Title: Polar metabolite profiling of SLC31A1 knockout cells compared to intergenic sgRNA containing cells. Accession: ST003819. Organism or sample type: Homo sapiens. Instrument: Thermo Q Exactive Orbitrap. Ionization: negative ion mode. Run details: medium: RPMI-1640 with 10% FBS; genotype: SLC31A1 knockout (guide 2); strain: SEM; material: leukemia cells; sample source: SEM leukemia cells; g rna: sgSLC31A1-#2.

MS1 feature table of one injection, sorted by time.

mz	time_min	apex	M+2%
254.067	3.09	6.4e5	-
179.058	3.09	5.3e5	-
196.007	3.09	2.8e5	-
185.987	3.09	1.8e5	-
179.989	3.11	1.1e6	-
151.001	3.11	3.6e5	-
154.981	3.11	2.1e5	-
415.007	3.11	1.9e5	-
186.031	3.11	1.9e5	-
194.906	3.11	1.9e5	-
154.015	3.11	1.7e5	-
220.147	3.11	1.4e5	-
353.049	3.13	6.0e5	-
222.993	3.13	3.7e5	-
123.902	3.13	2.2e5	-
165.988	3.13	2.1e5	-
311.915	3.13	1.8e5	-
424.960	3.13	1.4e5	-
362.993	3.13	1.1e5	-
193.017	3.15	2.5e5	-
121.998	3.15	1.4e5	-
81.988	3.15	1.3e5	-
294.179	3.15	1.2e5	-
93.022	3.15	1.1e5	-
766.543	3.17	1.5e5	-
132.999	3.17	1.2e5	-
133.017	3.19	4.6e5	-
147.030	3.19	1.4e5	-
129.092	3.19	1.3e5	-
83.014	3.21	7.5e5	-
148.989	3.21	5.9e5	-
194.987	3.21	3.8e5	-
170.991	3.21	2.3e5	-
715.930	3.23	1.8e5	-
354.053	3.23	1.6e5	-
179.058	3.25	5.5e5	-
195.012	3.25	2.5e5	-
165.988	3.25	2.5e5	-
164.996	3.25	2.5e5	-
446.929	3.25	1.8e5	-
